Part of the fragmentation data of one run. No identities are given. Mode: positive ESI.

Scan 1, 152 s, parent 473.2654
strong (>30%): 473.261
medium (5-30%): 59.063
weak (<5%): 85.026 301.141 413.267 471.763

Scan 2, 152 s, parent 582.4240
strong (>30%): 524.367
medium (5-30%): 184.072 526.183 582.420
weak (<5%): 393.090 522.274

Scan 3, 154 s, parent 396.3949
strong (>30%): 396.392
medium (5-30%): 70.067 295.197 308.294 310.310 353.352
weak (<5%): 72.081 84.081 89.110 98.100 118.091 256.261 293.217 333.276 336.181 339.333 339.344 379.318

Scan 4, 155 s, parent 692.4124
strong (>30%): 577.519 675.391 692.418
medium (5-30%): 119.087 541.302 545.252 563.271
weak (<5%): 133.064 279.117 295.122 407.242 414.273 563.232 563.254 563.305 601.298 610.311 610.344 619.321 659.268 660.299 675.482

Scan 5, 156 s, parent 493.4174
strong (>30%): 493.420
medium (5-30%): 59.064 491.791
weak (<5%): 86.094 87.108 102.130 165.036 335.176 363.178 433.143 433.272 434.277 451.149 475.309

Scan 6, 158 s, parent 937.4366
strong (>30%): 301.141 659.287 937.441

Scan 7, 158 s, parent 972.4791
strong (>30%): 637.305 654.332 972.480
medium (5-30%): 581.240 638.307
weak (<5%): 655.336

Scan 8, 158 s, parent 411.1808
strong (>30%): 411.177
medium (5-30%): 133.063 195.121 196.129 197.130 198.135 277.108 310.210 310.224 394.350
weak (<5%): 59.069 89.062 137.142 168.112 213.089 215.115 243.104 261.111 309.209 309.221 347.160 394.368

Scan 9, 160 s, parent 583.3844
strong (>30%): 219.174 583.384
medium (5-30%): 527.188
weak (<5%): 510.301 526.181

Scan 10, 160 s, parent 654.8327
strong (>30%): 581.242 637.303 638.309
medium (5-30%): 337.024 393.086 525.179 582.246
weak (<5%): 469.117 526.182 654.831

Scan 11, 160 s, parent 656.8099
strong (>30%): 583.247 637.303 639.312
medium (5-30%): 527.187 581.241 582.247 638.307 640.314 654.332 656.805
weak (<5%): 525.183 526.181 584.248 648.295

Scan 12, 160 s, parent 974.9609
strong (>30%): 637.305 659.287 974.959
medium (5-30%): 581.243 638.303 639.315 654.332 660.295 966.444
weak (<5%): 640.310 655.339

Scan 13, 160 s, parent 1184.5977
strong (>30%): 531.274 1184.599
medium (5-30%): 548.299 637.305
weak (<5%): 119.086 397.201 411.179 654.329

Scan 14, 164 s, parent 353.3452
strong (>30%): 308.297 336.327
medium (5-30%): 74.096 123.121 151.152 270.113 335.293
weak (<5%): 69.070 75.098 75.108 93.070 97.104 109.103 202.913 252.132 335.313 336.348

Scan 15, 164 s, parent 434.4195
strong (>30%): 88.113 434.419
medium (5-30%): 381.306 399.320 399.352 417.210 417.230
weak (<5%): 88.077 120.087

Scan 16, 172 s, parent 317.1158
strong (>30%): 317.114
medium (5-30%): 256.964
weak (<5%): 59.066 119.083 154.932 256.982 274.970 298.956 300.122

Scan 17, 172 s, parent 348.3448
strong (>30%): 113.063 313.273 331.001 331.283 348.349
medium (5-30%): 71.090 88.114 95.095 98.986 109.104 174.989 176.988 239.244 252.992 254.996 284.298 299.276 313.238 331.189 331.205 331.238 331.269

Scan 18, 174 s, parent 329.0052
strong (>30%): 98.985 174.992 251.007 252.992 311.194 312.335 329.001
medium (5-30%): 59.065 80.975 95.088 175.002 176.983 176.993 181.096 196.140 253.008 255.130 269.151 295.181 310.314 311.302 311.325

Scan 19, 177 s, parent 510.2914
strong (>30%): 449.240 510.293
medium (5-30%): 104.107 167.980 184.073 492.347
weak (<5%): 125.000 166.060 283.174 467.253 493.407 508.716

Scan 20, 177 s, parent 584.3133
strong (>30%): 539.254 584.313
medium (5-30%): 159.080 175.015 483.191
weak (<5%): 107.048 131.085 133.084 219.176 220.175 231.080 253.119 371.239 526.269 526.293 567.438

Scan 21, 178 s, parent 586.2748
strong (>30%): 525.226 526.259 586.279
medium (5-30%): 243.968 541.265 569.359
weak (<5%): 119.084 257.981 308.114 483.228 488.316 526.215 541.329

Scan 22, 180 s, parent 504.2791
strong (>30%): 443.222 504.281
weak (<5%): 161.961 310.223 444.185 461.250 469.263 469.374 486.337 487.242 487.281 487.349 502.675

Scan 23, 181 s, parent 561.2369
strong (>30%): 561.239
medium (5-30%): 420.353
weak (<5%): 59.062 104.107 147.985 283.117 283.215 309.114 396.933 419.353 441.211 501.122 501.264 501.287 501.332 502.303 520.249 520.296 543.920 552.815

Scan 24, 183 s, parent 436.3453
strong (>30%): 436.349
medium (5-30%): 149.023 377.128 391.281 419.316
weak (<5%): 125.002 167.035 183.039 184.073 217.051 229.003 230.008 261.039 261.152 279.160 335.225 353.228 383.332 395.099 401.342 419.272 419.358

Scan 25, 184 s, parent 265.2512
strong (>30%): 149.022 265.251
medium (5-30%): 205.088 223.088
weak (<5%): 65.042 103.002 121.023 121.032 131.085 140.083 191.070 204.939 205.038 230.105 247.240

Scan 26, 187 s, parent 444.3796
strong (>30%): 444.381
medium (5-30%): 59.062 310.216 324.229 384.250 427.374
weak (<5%): 139.110 185.118 301.147 309.213 323.220 363.313 377.323 383.250 384.308 395.298 395.319 409.325 409.363 427.253 427.290 427.321

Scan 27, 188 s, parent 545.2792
strong (>30%): 229.003 435.170
medium (5-30%): 119.087 133.099 183.040 379.105 485.199
weak (<5%): 59.062 133.066 144.941 165.033 263.130 267.113 425.217 441.201 443.271 487.226 487.242 509.222 527.339

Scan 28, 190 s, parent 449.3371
strong (>30%): 367.280 389.260 449.338
medium (5-30%): 59.063 104.993 117.010 147.023 243.018 315.231 417.153
weak (<5%): 165.033 361.098

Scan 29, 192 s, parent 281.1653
strong (>30%): 149.023 150.026 151.027
medium (5-30%): 121.029 205.084 206.090 207.091 281.163
weak (<5%): 93.033 122.032 123.033

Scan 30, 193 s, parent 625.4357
strong (>30%): 625.431
medium (5-30%): 432.389
weak (<5%): 165.093 184.071 547.170 565.193 565.293 589.241 607.426 608.378 608.429

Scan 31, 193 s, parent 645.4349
strong (>30%): 301.139
medium (5-30%): 301.076 367.280
weak (<5%): 459.274 460.286

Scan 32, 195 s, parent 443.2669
strong (>30%): 309.210 323.226 443.262
medium (5-30%): 341.235 383.247

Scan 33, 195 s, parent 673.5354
strong (>30%): 329.242 673.531
medium (5-30%): 367.281 389.263
weak (<5%): 613.500

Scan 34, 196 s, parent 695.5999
strong (>30%): 351.308 695.601
medium (5-30%): 350.302
weak (<5%): 367.276

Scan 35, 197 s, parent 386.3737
strong (>30%): 59.064 386.372
medium (5-30%): 209.152 244.195 325.332 326.240 351.328 369.135 369.271 369.301 369.353
weak (<5%): 88.111 123.118 163.145 173.134 192.151 193.161 228.201 326.213 327.216 369.289 369.338

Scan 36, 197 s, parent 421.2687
strong (>30%): 169.027 338.206 339.208
medium (5-30%): 59.062 113.002 143.157 309.206 314.015 326.044 339.194 361.156 380.234 383.247 386.331 386.353 403.165 403.275 403.365 404.368
weak (<5%): 129.014 221.055 355.088

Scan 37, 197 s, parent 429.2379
strong (>30%): 429.242
medium (5-30%): 383.331
weak (<5%): 59.063 85.029 268.267 309.249 328.219 328.325 369.171 369.274 369.306 370.307 379.323 380.325 384.339 385.230 393.384 394.240 394.384 411.229 411.300 412.297

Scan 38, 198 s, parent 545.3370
strong (>30%): 59.063 119.086 267.124 415.315 487.247 527.365 527.394
medium (5-30%): 133.058 133.100 229.002 301.136 329.250 381.269 397.205 411.183 414.324 425.308 443.269 444.264 485.204 485.300 485.328

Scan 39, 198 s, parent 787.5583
strong (>30%): 443.262 727.450
medium (5-30%): 184.073 309.209 503.195 503.291 667.524 705.469 727.500 727.538
weak (<5%): 323.246 443.335 602.511 602.521 633.582 635.475 635.518 668.506 727.255 727.345

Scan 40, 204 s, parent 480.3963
strong (>30%): 88.112 308.330 326.342 339.289 480.396
medium (5-30%): 59.063 89.116 155.012 167.994 267.173 338.201 406.307 439.313 445.367 462.338
weak (<5%): 398.235 462.230 462.255 463.332 463.395 463.417 478.800

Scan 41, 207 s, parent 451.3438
strong (>30%): 451.350
medium (5-30%): 59.062
weak (<5%): 60.063 60.067 60.082 88.116 111.091 173.079 279.157 392.288 405.317

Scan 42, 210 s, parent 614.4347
strong (>30%): 614.437
medium (5-30%): 119.086 335.124 336.120 554.258 569.397
weak (<5%): 59.066 224.098 281.138 289.255 301.135 302.154 336.147 413.272 459.034 551.375 552.246 553.284 554.365 556.403 569.357 612.536

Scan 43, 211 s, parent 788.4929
strong (>30%): 603.535 788.503
medium (5-30%): 184.072
weak (<5%): 59.063 339.289 397.295 398.305

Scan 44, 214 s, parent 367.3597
strong (>30%): 88.113 89.115
medium (5-30%): 322.311
weak (<5%): 88.092

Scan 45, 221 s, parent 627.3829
strong (>30%): 59.063 301.144 413.270 567.305
medium (5-30%): 219.188 237.104 567.143 567.385 568.327 568.353 569.530

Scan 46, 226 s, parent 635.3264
strong (>30%): 635.323
medium (5-30%): 467.138 523.201 579.267
weak (<5%): 163.115 219.175 223.052 271.205 279.112 297.117 335.176 361.097 411.085 618.417

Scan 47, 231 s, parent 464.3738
strong (>30%): 74.098
medium (5-30%): 125.000 165.093 184.072 423.331 429.371 446.301 447.116 447.289 447.382
weak (<5%): 86.097 149.029 166.059 171.139 292.298 341.011 343.000 417.309 423.308 431.101

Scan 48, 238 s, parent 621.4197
strong (>30%): 621.427
medium (5-30%): 184.071
weak (<5%): 59.063 231.051 413.268 414.332 491.362 526.206 526.232 526.910 538.262 556.244 556.282 558.865 561.114 561.156 561.280 563.231 577.303 603.195 603.429 612.879

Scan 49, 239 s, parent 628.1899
strong (>30%): 355.069 371.102 628.194
medium (5-30%): 207.033 223.064 266.998 281.050 297.083 341.019 429.092 445.119 593.154 611.160 611.334
weak (<5%): 241.071 268.975 301.131 389.124 429.074 568.247 611.282 611.432

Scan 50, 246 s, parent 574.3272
strong (>30%): 149.023 279.159
medium (5-30%): 205.086
weak (<5%): 296.185

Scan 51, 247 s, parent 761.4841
strong (>30%): 219.174 761.485
medium (5-30%): 744.454
weak (<5%): 179.106 184.073 688.398

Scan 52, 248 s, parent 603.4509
strong (>30%): 603.446
medium (5-30%): 415.329
weak (<5%): 59.062 146.983 280.157 324.323 338.320 398.367 415.342 418.339 423.318 451.285 527.395 538.250 543.344 543.362 544.339 544.355 545.398 545.410 585.243 601.505

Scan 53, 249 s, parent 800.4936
strong (>30%): 800.500
medium (5-30%): 149.022 391.283 392.286 393.294
weak (<5%): 59.062 113.131 150.022 167.033 261.153 279.156 280.158 391.044 409.271 409.316 410.328 413.253 414.258 685.595 685.620 764.211 782.585

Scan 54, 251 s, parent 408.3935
strong (>30%): 149.023 391.285
medium (5-30%): 167.034 279.159
weak (<5%): 71.087 113.133 261.149 408.394

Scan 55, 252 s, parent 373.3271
strong (>30%): 129.051 261.197 263.228 271.936 284.962 355.319 356.117 356.329
medium (5-30%): 59.063 72.093 101.059 113.047 130.057 131.065 147.061 148.073 247.249 260.195 313.148 331.992
weak (<5%): 102.064

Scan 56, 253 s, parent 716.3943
strong (>30%): 565.300 699.380 716.402
medium (5-30%): 119.085 285.174 351.161 431.227 497.208 563.290 601.494 601.534
weak (<5%): 129.055 219.086 497.219 539.264 563.310 565.339 699.493

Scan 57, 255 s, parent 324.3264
strong (>30%): 149.024 279.159 324.325
medium (5-30%): 205.085
weak (<5%): 86.097 121.029 223.110 279.094

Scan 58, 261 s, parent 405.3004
strong (>30%): 405.305
medium (5-30%): 71.088 149.023
weak (<5%): 57.074 59.062 85.102 113.132 121.027 127.146 167.034 240.971 257.034 261.149 275.155 275.166 279.149 293.166 301.142 326.881 370.292 370.323 388.333

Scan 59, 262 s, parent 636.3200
strong (>30%): 619.295
medium (5-30%): 589.293
weak (<5%): 507.168 576.338 589.270

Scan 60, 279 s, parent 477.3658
strong (>30%): 335.177 361.096 417.159
medium (5-30%): 215.142 223.053 271.205 279.115 305.034
weak (<5%): 147.117 159.081 193.041 213.165 243.174

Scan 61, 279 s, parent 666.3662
strong (>30%): 621.312 666.368
medium (5-30%): 509.185 565.247
weak (<5%): 335.176 433.153 453.122

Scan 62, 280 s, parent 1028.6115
strong (>30%): 621.310 638.337
medium (5-30%): 565.249 1028.613
weak (<5%): 391.287 509.183

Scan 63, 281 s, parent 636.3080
strong (>30%): 219.168 521.447 619.291
medium (5-30%): 621.309
weak (<5%): 184.082 563.229 636.309

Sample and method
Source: Mus musculus
Treatment: high-fat diet plus streptozotocin
Time: 24 weeks of age
Strain: C57BL/6
Material: sciatic nerve
Project: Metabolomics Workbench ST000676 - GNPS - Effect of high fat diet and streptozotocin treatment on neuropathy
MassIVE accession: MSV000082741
